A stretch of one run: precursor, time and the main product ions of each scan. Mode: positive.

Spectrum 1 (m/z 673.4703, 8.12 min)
  226.9556 | 8
  241.1021 | 9
  261.1482 | 15
  317.1718 | 41
  318.1795 | 8
  319.1869 | 9
  375.2517 | 8
  393.2308 | 11
  399.2132 | 11
  415.2185 | 23
  417.2260 | 94
  418.2294 | 22
  419.2434 | 16
  517.3853 | 11
  670.4355 | 13
  671.4846 | 10
  671.4915 | 19
  673.4680 | 100

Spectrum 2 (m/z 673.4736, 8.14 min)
  158.9610 | 7
  261.1515 | 7
  315.1593 | 7
  317.1748 | 31
  318.1740 | 10
  319.1502 | 9
  347.2209 | 10
  355.2189 | 7
  361.2371 | 11
  391.2128 | 9
  399.2110 | 9
  415.2100 | 13
  417.2249 | 58
  418.2308 | 17
  419.2463 | 15
  519.3954 | 7
  671.4798 | 19
  673.4672 | 100

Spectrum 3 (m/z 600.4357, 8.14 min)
  173.1605 | 27
  226.9604 | 14
  231.1992 | 14
  243.1746 | 19
  261.1425 | 34
  311.2197 | 15
  315.1618 | 15
  317.1726 | 25
  318.1712 | 15
  321.1715 | 16
  333.1675 | 16
  345.2055 | 100
  346.2049 | 22
  347.2223 | 23
  430.2924 | 16
  597.4159 | 16
  598.4332 | 15
  600.4285 | 25

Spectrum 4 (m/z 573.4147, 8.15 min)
  315.1550 | 6
  317.1740 | 100
  318.1765 | 22
  319.1802 | 5
  573.4135 | 19

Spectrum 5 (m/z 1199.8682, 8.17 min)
  167.1013 | 7
  183.0631 | 8
  226.9681 | 8
  306.1746 | 8
  317.1741 | 11
  350.9926 | 7
  552.9677 | 8
  575.9077 | 7
  673.4850 | 8
  792.4276 | 7
  804.8073 | 8
  842.5106 | 10
  905.4254 | 7
  1069.5581 | 7
  1169.8145 | 7
  1197.8118 | 10
  1197.8888 | 13
  1199.8657 | 100

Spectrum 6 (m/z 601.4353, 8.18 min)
  105.0690 | 11
  158.9615 | 13
  173.1491 | 15
  185.2403 | 11
  190.9372 | 12
  191.0306 | 11
  247.1373 | 10
  317.1744 | 100
  318.1744 | 46
  319.1690 | 15
  333.1647 | 17
  345.2079 | 50
  346.2144 | 12
  347.2169 | 26
  369.2582 | 19
  599.3249 | 11
  599.4281 | 36
  601.4396 | 58

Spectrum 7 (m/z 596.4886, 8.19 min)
  149.0937 | 7
  173.1524 | 8
  173.1726 | 8
  205.1193 | 7
  210.1479 | 8
  215.2520 | 9
  233.1124 | 9
  242.9507 | 7
  259.1206 | 9
  315.1636 | 8
  316.0681 | 8
  317.1725 | 100
  318.1757 | 18
  319.1761 | 8
  550.7092 | 8
  593.4362 | 9
  594.4213 | 8
  594.9247 | 8

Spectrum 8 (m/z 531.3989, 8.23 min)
  107.0793 | 3
  119.0837 | 3
  228.1431 | 3
  235.1187 | 5
  250.1456 | 4
  261.1389 | 5
  263.1224 | 4
  263.1450 | 4
  275.1602 | 100
  276.1636 | 18
  277.1353 | 3
  309.1538 | 3
  457.8743 | 3
  489.3349 | 4
  529.3967 | 7
  531.3994 | 22

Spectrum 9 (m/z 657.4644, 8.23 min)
  201.0909 | 9
  211.0868 | 14
  233.0735 | 16
  239.0839 | 9
  261.1461 | 10
  267.1503 | 10
  317.1672 | 16
  345.2053 | 11
  375.2125 | 11
  377.2265 | 14
  399.2105 | 10
  401.2277 | 41
  402.2322 | 20
  403.2369 | 11
  406.2169 | 11
  654.4642 | 11
  655.4495 | 31
  657.4658 | 100

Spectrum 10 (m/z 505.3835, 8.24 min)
  48.9113 | 10
  123.0151 | 12
  135.0766 | 9
  193.0960 | 9
  209.1093 | 13
  221.1165 | 16
  234.1197 | 10
  248.1399 | 15
  278.1392 | 12
  325.2488 | 10
  363.2314 | 11
  366.3304 | 10
  367.2025 | 10
  445.3326 | 11
  473.7617 | 12
  503.3216 | 9
  503.3647 | 10
  505.3844 | 100

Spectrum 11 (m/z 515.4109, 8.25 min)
  101.1014 | 7
  131.0857 | 9
  144.0903 | 9
  147.0412 | 7
  161.0258 | 6
  231.0847 | 8
  233.0810 | 9
  233.1134 | 100
  234.1151 | 10
  235.1273 | 10
  257.1525 | 9
  259.1293 | 12
  261.1454 | 31
  262.1513 | 7
  268.2801 | 8
  398.8799 | 7
  413.2890 | 8
  417.3292 | 9

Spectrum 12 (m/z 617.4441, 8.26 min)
  149.0930 | 8
  154.1269 | 8
  168.9384 | 9
  240.9581 | 9
  242.9511 | 11
  263.1523 | 11
  333.1652 | 46
  334.1733 | 22
  335.1806 | 21
  345.2063 | 8
  361.2355 | 16
  363.2065 | 8
  411.1353 | 8
  459.3534 | 10
  547.3876 | 10
  577.3383 | 10
  615.4378 | 22
  617.4399 | 100

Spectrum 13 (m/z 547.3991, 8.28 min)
  123.1348 | 11
  210.8252 | 11
  217.0727 | 10
  261.1451 | 21
  264.1632 | 10
  291.1871 | 11
  303.1222 | 11
  307.1445 | 10
  363.2633 | 10
  435.3452 | 12
  480.3742 | 11
  503.3804 | 10
  503.4652 | 10
  512.7795 | 10
  540.1436 | 17
  545.3684 | 28
  545.4144 | 18
  547.4008 | 100

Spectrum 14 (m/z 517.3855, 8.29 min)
  105.0747 | 5
  110.1405 | 4
  113.1026 | 4
  116.0656 | 4
  135.0887 | 5
  149.1392 | 5
  151.1103 | 5
  217.1164 | 6
  233.1137 | 100
  234.1134 | 24
  235.1310 | 45
  235.1762 | 7
  236.1379 | 11
  251.0467 | 4
  251.1218 | 5
  261.1453 | 7
  515.3628 | 8
  517.3839 | 23

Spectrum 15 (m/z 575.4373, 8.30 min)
  66.0117 | 6
  78.1111 | 6
  206.1908 | 6
  213.8269 | 7
  242.8877 | 6
  259.1647 | 6
  301.1794 | 7
  311.7405 | 8
  317.1709 | 34
  318.1705 | 8
  319.1874 | 100
  320.1927 | 16
  321.2053 | 8
  422.3205 | 6
  521.5474 | 6
  572.3763 | 8
  572.4496 | 8
  573.4183 | 36

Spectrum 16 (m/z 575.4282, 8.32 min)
  50.9730 | 4
  123.1084 | 5
  186.0636 | 5
  213.1474 | 5
  260.2128 | 5
  279.2495 | 5
  301.1744 | 6
  303.1653 | 5
  317.1729 | 13
  318.1774 | 13
  319.1869 | 100
  320.1885 | 19
  321.1883 | 7
  336.1820 | 5
  369.3415 | 5
  506.3935 | 5
  573.4124 | 16
  575.4254 | 83

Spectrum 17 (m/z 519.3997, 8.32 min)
  83.0462 | 5
  103.0464 | 5
  105.0810 | 6
  158.9662 | 5
  166.9875 | 5
  225.9033 | 6
  230.0104 | 6
  233.1152 | 100
  234.1160 | 16
  235.1280 | 27
  251.0507 | 6
  261.1438 | 16
  279.1565 | 5
  388.7435 | 6
  407.2390 | 8
  475.3888 | 5
  517.3934 | 17
  519.4037 | 16

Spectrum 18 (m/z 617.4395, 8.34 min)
  121.0697 | 4
  240.9640 | 4
  243.1377 | 4
  315.1604 | 6
  317.1638 | 4
  333.1684 | 31
  334.1727 | 10
  335.1782 | 7
  337.2031 | 3
  359.1765 | 4
  361.1964 | 11
  364.2265 | 5
  527.4062 | 10
  572.4186 | 4
  577.3596 | 4
  614.4167 | 4
  615.4184 | 16
  617.4387 | 100

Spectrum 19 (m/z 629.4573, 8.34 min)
  173.1548 | 45
  231.2051 | 52
  255.1540 | 54
  313.2648 | 37
  329.2032 | 44
  333.1682 | 73
  345.2058 | 63
  373.1974 | 40
  373.2369 | 45
  375.2164 | 54
  445.3159 | 39
  490.3729 | 39
  498.2867 | 44
  561.3964 | 41
  563.4333 | 40
  609.0784 | 60
  626.4536 | 69
  627.4693 | 100

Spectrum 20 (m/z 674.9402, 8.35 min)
  223.0927 | 7
  265.9596 | 11
  347.2169 | 9
  365.1339 | 12
  389.1836 | 7
  391.2493 | 8
  417.2234 | 21
  418.2256 | 9
  517.4116 | 7
  640.4473 | 100
  640.9466 | 67
  641.4498 | 24
  641.9476 | 19
  642.4442 | 7
  671.4453 | 10
  671.4785 | 18
  671.5173 | 9
  672.4786 | 14

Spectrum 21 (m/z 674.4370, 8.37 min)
  197.9675 | 8
  223.0954 | 13
  226.9511 | 13
  261.1835 | 8
  265.9653 | 16
  317.1769 | 9
  365.1360 | 9
  391.2446 | 10
  401.9384 | 8
  417.2309 | 30
  418.2350 | 16
  419.2399 | 8
  605.4359 | 8
  640.4459 | 100
  640.9515 | 66
  641.4510 | 30
  671.4525 | 23
  672.4969 | 27

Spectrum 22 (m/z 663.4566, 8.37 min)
  215.0657 | 12
  223.1065 | 12
  223.8259 | 16
  233.0742 | 74
  234.0866 | 26
  317.1586 | 13
  350.1734 | 15
  385.2245 | 15
  405.2184 | 24
  405.2453 | 16
  407.2461 | 12
  505.2631 | 12
  505.3847 | 15
  547.3939 | 16
  605.4338 | 12
  645.4919 | 13
  660.4619 | 48
  661.4785 | 100

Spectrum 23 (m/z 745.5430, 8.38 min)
  387.2136 | 14
  447.2650 | 15
  485.2862 | 19
  486.2989 | 16
  487.2862 | 22
  617.4016 | 16
  661.4365 | 16
  662.7785 | 15
  663.4525 | 70
  675.4531 | 19
  677.4722 | 20
  709.3829 | 19
  741.5137 | 21
  741.5568 | 17
  742.5323 | 91
  742.5856 | 17
  743.5333 | 100
  743.7598 | 15

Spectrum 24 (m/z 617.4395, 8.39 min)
  114.9162 | 3
  231.1852 | 2
  235.1325 | 4
  333.1671 | 12
  334.1667 | 5
  335.1738 | 4
  351.1740 | 3
  359.2217 | 3
  361.1952 | 5
  361.2595 | 2
  363.2133 | 3
  364.2084 | 3
  573.4623 | 3
  575.4049 | 3
  599.4161 | 2
  602.4022 | 3
  615.4164 | 7
  617.4385 | 100

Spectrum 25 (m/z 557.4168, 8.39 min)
  105.0750 | 13
  130.0047 | 12
  133.0927 | 13
  162.9904 | 11
  188.8845 | 12
  195.0669 | 12
  218.1233 | 11
  234.1212 | 12
  275.1266 | 12
  276.1596 | 11
  277.1531 | 12
  299.1675 | 17
  300.1634 | 11
  301.1770 | 100
  301.2137 | 11
  305.1754 | 13
  459.3806 | 11
  557.4140 | 42

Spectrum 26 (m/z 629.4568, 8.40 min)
  107.0080 | 28
  133.0675 | 29
  173.1856 | 28
  244.1607 | 28
  261.1537 | 32
  345.2060 | 42
  347.2087 | 52
  361.2008 | 29
  375.2116 | 33
  491.3670 | 39
  561.3982 | 31
  625.9242 | 49
  626.3984 | 83
  626.4077 | 33
  626.4286 | 39
  627.4456 | 100
  627.4624 | 100
  627.7595 | 30

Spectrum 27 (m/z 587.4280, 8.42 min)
  159.1197 | 18
  209.7591 | 14
  236.1432 | 13
  262.0870 | 14
  305.1712 | 30
  307.0482 | 13
  307.1893 | 42
  308.1886 | 20
  309.1843 | 13
  317.1716 | 100
  318.1774 | 29
  319.1769 | 19
  333.2026 | 21
  349.1987 | 13
  574.6144 | 13
  585.4169 | 19
  585.4606 | 27
  587.4274 | 31

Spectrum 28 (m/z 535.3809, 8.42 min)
  129.9890 | 61
  219.2116 | 60
  221.9790 | 63
  226.9531 | 84
  265.9675 | 81
  267.1492 | 76
  275.1541 | 61
  277.1787 | 100
  279.1639 | 67
  350.9846 | 60
  395.3631 | 64
  431.7158 | 61
  476.0624 | 66
  497.7945 | 61
  512.3269 | 73
  532.3775 | 99
  533.3789 | 84
  533.8358 | 71

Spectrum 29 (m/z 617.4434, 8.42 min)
  120.0937 | 7
  151.1526 | 7
  258.8840 | 8
  315.1553 | 13
  317.1655 | 11
  319.1920 | 9
  333.1689 | 52
  334.1703 | 10
  335.1944 | 16
  336.1866 | 11
  345.2032 | 7
  363.2082 | 10
  448.6702 | 7
  499.3840 | 7
  615.4288 | 22
  615.5272 | 8
  615.8256 | 7
  617.4404 | 100

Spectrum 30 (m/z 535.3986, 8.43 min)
  95.0822 | 4
  129.9854 | 9
  162.9378 | 5
  175.1518 | 4
  235.1353 | 6
  263.1649 | 4
  277.1796 | 17
  284.1942 | 4
  351.3282 | 4
  421.1395 | 5
  434.9413 | 4
  439.9237 | 4
  475.3348 | 4
  490.3258 | 4
  491.1672 | 4
  505.9074 | 4
  532.4014 | 4
  535.4003 | 100

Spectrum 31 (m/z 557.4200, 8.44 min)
  90.0623 | 29
  123.0450 | 23
  135.0780 | 28
  159.1150 | 24
  205.1239 | 24
  217.0733 | 24
  219.0590 | 31
  255.1865 | 24
  261.1419 | 24
  275.1289 | 27
  277.1051 | 34
  301.1808 | 100
  302.1816 | 31
  303.1858 | 28
  315.2000 | 23
  476.3368 | 24
  487.3808 | 23
  555.4048 | 36

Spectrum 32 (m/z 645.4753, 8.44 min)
  333.1641 | 32
  360.1931 | 19
  361.2010 | 43
  361.2306 | 21
  387.2148 | 36
  389.2266 | 31
  390.2407 | 17
  391.2456 | 100
  392.2495 | 33
  561.4029 | 16
  641.4579 | 16
  641.9563 | 24
  642.4475 | 16
  642.4968 | 16
  643.3953 | 19
  643.4604 | 64
  643.5118 | 18
  645.4740 | 84

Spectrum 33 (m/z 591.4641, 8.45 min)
  91.0520 | 13
  125.0938 | 13
  132.1177 | 14
  133.1047 | 13
  183.0659 | 13
  249.1459 | 16
  250.0821 | 14
  277.1425 | 17
  305.1728 | 18
  307.1870 | 82
  308.1966 | 17
  318.1831 | 20
  391.3098 | 15
  406.7449 | 14
  474.2992 | 12
  550.4553 | 13
  589.4408 | 100
  591.4556 | 22

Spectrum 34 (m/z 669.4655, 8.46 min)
  158.9650 | 12
  172.0486 | 12
  226.9558 | 31
  361.2373 | 15
  401.2263 | 14
  403.2385 | 13
  414.2633 | 13
  415.1988 | 14
  415.3139 | 21
  417.2234 | 27
  640.9496 | 16
  665.9731 | 12
  666.9919 | 15
  667.1304 | 12
  667.4597 | 14
  667.4807 | 13
  667.9315 | 15
  669.4630 | 100

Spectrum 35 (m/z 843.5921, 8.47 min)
  186.1230 | 10
  226.9487 | 20
  265.9574 | 11
  301.1726 | 9
  336.2435 | 8
  441.9711 | 8
  500.9473 | 8
  532.3888 | 8
  578.8333 | 10
  602.4543 | 10
  763.5551 | 9
  777.5548 | 9
  807.5543 | 9
  816.4031 | 11
  839.5510 | 9
  839.5761 | 14
  841.5732 | 55
  843.5933 | 100

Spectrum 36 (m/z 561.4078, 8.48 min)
  238.9304 | 5
  249.1073 | 9
  250.1269 | 5
  263.1529 | 5
  274.1412 | 6
  275.1225 | 7
  276.1250 | 6
  309.1261 | 5
  331.2040 | 5
  361.2713 | 6
  378.6807 | 5
  417.2145 | 5
  479.7321 | 6
  545.4211 | 5
  559.3076 | 6
  559.3892 | 17
  559.4940 | 6
  561.4105 | 100

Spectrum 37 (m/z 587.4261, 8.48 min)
  125.0949 | 16
  195.1102 | 16
  235.1311 | 18
  268.2632 | 13
  301.1763 | 18
  303.1615 | 25
  305.1670 | 19
  307.1854 | 38
  317.1709 | 100
  318.1715 | 33
  319.2127 | 15
  333.2003 | 31
  347.2097 | 14
  520.4113 | 14
  561.3599 | 16
  585.4088 | 20
  585.4553 | 42
  585.9091 | 15

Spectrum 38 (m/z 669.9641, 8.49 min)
  226.9496 | 8
  265.9633 | 8
  361.2389 | 5
  362.9247 | 6
  385.1687 | 5
  391.2527 | 5
  413.2651 | 4
  415.2380 | 6
  415.3134 | 5
  417.2238 | 27
  419.2356 | 6
  442.2958 | 4
  602.4672 | 4
  666.8129 | 4
  667.4586 | 5
  668.1118 | 5
  668.4537 | 11
  669.9630 | 100

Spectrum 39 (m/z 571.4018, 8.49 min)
  105.0687 | 21
  112.1295 | 10
  153.0816 | 10
  164.1085 | 11
  207.1307 | 13
  217.1173 | 10
  226.9375 | 10
  228.9460 | 10
  231.0600 | 12
  247.1451 | 11
  261.1434 | 18
  263.1549 | 21
  315.1589 | 100
  316.1593 | 35
  317.1658 | 31
  318.1684 | 11
  319.1855 | 33
  569.3741 | 12

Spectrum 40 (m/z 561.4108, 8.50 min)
  174.9952 | 4
  223.1317 | 3
  249.1031 | 3
  267.1459 | 3
  275.1673 | 3
  279.1519 | 4
  283.8030 | 3
  335.8020 | 3
  336.2467 | 3
  365.1906 | 3
  381.1930 | 3
  417.3414 | 3
  473.3995 | 3
  502.4254 | 3
  507.9182 | 3
  559.3936 | 8
  559.4911 | 4
  561.4090 | 100

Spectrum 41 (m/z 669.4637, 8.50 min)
  166.1273 | 2
  226.9543 | 5
  265.9583 | 2
  361.2300 | 4
  387.2266 | 2
  391.2347 | 3
  415.3184 | 3
  417.2237 | 4
  418.2174 | 3
  473.3549 | 2
  566.9009 | 2
  654.3998 | 2
  666.4758 | 5
  667.1141 | 2
  667.3774 | 3
  667.4645 | 6
  667.5659 | 2
  669.4637 | 100

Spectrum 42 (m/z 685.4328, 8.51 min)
  120.0822 | 11
  177.0874 | 12
  189.1025 | 11
  197.9688 | 12
  277.0984 | 12
  399.2123 | 12
  401.2272 | 62
  402.2313 | 22
  403.2198 | 12
  403.2592 | 16
  404.2592 | 10
  405.2313 | 10
  415.3004 | 12
  417.2279 | 11
  429.2559 | 15
  621.4721 | 11
  683.4773 | 19
  685.4334 | 100

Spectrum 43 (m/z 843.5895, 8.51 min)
  226.9540 | 8
  336.9348 | 7
  362.9203 | 6
  365.1434 | 6
  469.9102 | 8
  529.3963 | 5
  531.4026 | 6
  545.4122 | 7
  603.3032 | 5
  635.6387 | 6
  644.4575 | 5
  774.5278 | 5
  776.5831 | 9
  812.3050 | 6
  839.5676 | 9
  840.5714 | 8
  841.5735 | 26
  843.5892 | 100

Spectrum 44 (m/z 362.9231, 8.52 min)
  85.9228 | 50
  98.8804 | 49
  105.0337 | 49
  130.1130 | 42
  149.0323 | 37
  158.9654 | 100
  226.9559 | 96
  244.1008 | 42
  244.2810 | 36
  287.2335 | 39
  293.1445 | 52
  308.9763 | 38
  313.1392 | 39
  331.7332 | 41
  339.0529 | 36
  347.1783 | 39
  347.8159 | 39
  360.2333 | 41

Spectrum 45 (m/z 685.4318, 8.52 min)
  271.1125 | 3
  300.1858 | 3
  341.9292 | 3
  361.2319 | 6
  401.2278 | 13
  402.2297 | 7
  403.2420 | 4
  405.2280 | 5
  405.2669 | 3
  427.2419 | 3
  430.2582 | 5
  431.2710 | 5
  621.5342 | 3
  669.4604 | 3
  682.9460 | 3
  683.1001 | 3
  683.5043 | 8
  685.4329 | 100

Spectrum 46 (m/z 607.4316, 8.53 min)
  103.0299 | 11
  158.9882 | 15
  181.0788 | 12
  200.9446 | 12
  235.1252 | 11
  249.1437 | 11
  255.2287 | 11
  265.9617 | 15
  267.1540 | 11
  271.1470 | 11
  347.2164 | 11
  347.2276 | 11
  348.2310 | 18
  565.4336 | 12
  604.4156 | 12
  604.4460 | 14
  605.4393 | 57
  607.4347 | 100

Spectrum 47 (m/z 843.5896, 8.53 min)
  129.9949 | 4
  226.9458 | 7
  290.7217 | 4
  333.9458 | 4
  430.8994 | 4
  461.2447 | 4
  469.8967 | 4
  487.8545 | 4
  503.2810 | 4
  547.6036 | 4
  572.6722 | 4
  634.5205 | 4
  777.4462 | 4
  801.8814 | 4
  820.1725 | 4
  841.0952 | 5
  841.5795 | 11
  843.5835 | 100

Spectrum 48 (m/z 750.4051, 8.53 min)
  305.1258 | 8
  387.2151 | 12
  463.2884 | 8
  505.1835 | 8
  631.4202 | 8
  653.3026 | 8
  654.3383 | 8
  685.4261 | 8
  693.3456 | 28
  694.3466 | 14
  695.3375 | 17
  696.3575 | 13
  709.3746 | 100
  710.3760 | 34
  711.3763 | 51
  712.3804 | 14
  747.5323 | 24
  748.5240 | 12

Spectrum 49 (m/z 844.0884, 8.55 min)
  187.1773 | 5
  226.9501 | 7
  265.9598 | 10
  289.2564 | 5
  301.1761 | 5
  365.1335 | 5
  406.3018 | 6
  430.9086 | 6
  587.3495 | 8
  685.4358 | 5
  769.9818 | 5
  779.5399 | 6
  798.9474 | 5
  800.5287 | 6
  840.5729 | 7
  841.5856 | 28
  842.5698 | 21
  844.0904 | 100

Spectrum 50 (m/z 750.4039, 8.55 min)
  191.1016 | 6
  331.1410 | 6
  401.2193 | 6
  472.1529 | 7
  489.1823 | 9
  656.3205 | 8
  685.4261 | 18
  686.4355 | 6
  693.3558 | 13
  694.3446 | 7
  695.3440 | 9
  696.3619 | 12
  709.3774 | 100
  710.3786 | 50
  711.3787 | 67
  712.3823 | 15
  747.5422 | 10
  748.5229 | 7

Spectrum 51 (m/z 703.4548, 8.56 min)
  226.9514 | 34
  261.1489 | 8
  361.2363 | 7
  362.9282 | 22
  365.1331 | 15
  417.2199 | 7
  419.2405 | 7
  445.2559 | 7
  599.4620 | 7
  607.3855 | 13
  663.4521 | 8
  669.4636 | 100
  669.9658 | 64
  670.4654 | 28
  670.9698 | 18
  699.5039 | 8
  700.5066 | 10
  701.4905 | 39

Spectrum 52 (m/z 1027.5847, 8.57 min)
  226.9554 | 4
  365.1372 | 100
  366.1389 | 34
  367.1417 | 6
  367.2065 | 4
  685.4409 | 14
  686.4401 | 7
  686.5392 | 3

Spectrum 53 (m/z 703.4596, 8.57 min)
  158.9667 | 8
  226.9505 | 35
  261.1495 | 12
  265.9635 | 10
  362.9269 | 12
  365.1317 | 12
  417.2226 | 16
  545.4128 | 8
  551.3253 | 8
  607.3911 | 16
  663.4530 | 20
  669.4685 | 100
  669.9681 | 89
  670.4686 | 31
  670.9652 | 16
  671.4789 | 11
  700.4998 | 8
  701.4954 | 54

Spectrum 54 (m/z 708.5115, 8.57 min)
  158.9617 | 20
  327.0751 | 33
  365.1375 | 30
  383.1357 | 30
  439.2055 | 50
  440.2087 | 29
  449.2937 | 22
  495.2653 | 100
  496.2720 | 31
  551.3276 | 33
  552.3175 | 27
  607.3889 | 54
  608.3983 | 30
  663.4622 | 28
  670.4608 | 23
  705.5245 | 42
  706.4960 | 25
  706.5308 | 21

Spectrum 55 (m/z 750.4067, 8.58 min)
  487.1763 | 7
  669.4613 | 10
  669.9655 | 7
  685.4326 | 26
  686.4399 | 7
  693.3439 | 24
  694.3552 | 10
  695.3485 | 16
  696.3500 | 10
  709.3842 | 100
  710.3809 | 57
  711.3810 | 34
  712.3871 | 15
  747.5328 | 10
  747.5460 | 8
  748.5102 | 7
  748.5225 | 6
  748.5331 | 11

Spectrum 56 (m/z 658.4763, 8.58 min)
  115.1129 | 8
  173.1540 | 12
  185.1366 | 6
  231.1928 | 6
  365.1243 | 6
  389.2506 | 6
  399.2091 | 5
  401.2318 | 100
  402.2325 | 31
  403.2402 | 12
  429.2932 | 7
  487.3252 | 6
  551.3378 | 7
  607.3983 | 7
  634.0991 | 6
  655.4493 | 10
  656.4496 | 9
  658.4774 | 61

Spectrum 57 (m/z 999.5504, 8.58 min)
  217.0824 | 5
  226.9474 | 6
  265.9594 | 5
  333.1648 | 7
  333.1987 | 7
  334.2023 | 5
  335.1858 | 10
  337.1058 | 100
  337.1978 | 5
  338.1085 | 29
  339.1035 | 6
  362.9290 | 5
  685.4326 | 33
  686.4354 | 11
  745.4517 | 5
  787.5698 | 5
  995.6630 | 5
  997.6838 | 8

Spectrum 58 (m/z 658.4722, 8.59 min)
  115.1133 | 6
  117.0902 | 5
  173.1541 | 9
  214.1464 | 5
  226.9496 | 6
  371.2460 | 6
  399.2066 | 6
  401.2303 | 100
  402.2327 | 25
  403.2397 | 15
  429.2824 | 5
  495.2592 | 18
  551.3208 | 11
  607.3986 | 8
  654.9429 | 7
  655.4732 | 10
  656.4579 | 9
  658.4734 | 57

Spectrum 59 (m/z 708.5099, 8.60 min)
  251.0448 | 21
  327.0841 | 44
  365.1338 | 25
  383.1426 | 52
  429.2596 | 34
  439.2025 | 80
  495.2654 | 100
  496.2710 | 27
  551.3297 | 63
  552.3309 | 37
  607.3919 | 53
  608.3893 | 25
  663.4498 | 48
  664.4612 | 37
  670.9683 | 26
  705.5139 | 23
  706.4904 | 38
  706.5482 | 38

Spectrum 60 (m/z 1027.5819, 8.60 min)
  226.9506 | 4
  365.1368 | 100
  366.1372 | 26
  367.1397 | 6
  685.4348 | 13
  686.4340 | 6
  967.6506 | 3

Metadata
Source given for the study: Homo sapiens
Acquired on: maXis
Study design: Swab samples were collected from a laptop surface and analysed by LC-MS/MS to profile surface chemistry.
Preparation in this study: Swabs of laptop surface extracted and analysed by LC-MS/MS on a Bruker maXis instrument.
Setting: laptop surface
Material: laptop surface swab
Data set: laptop v3
Accession: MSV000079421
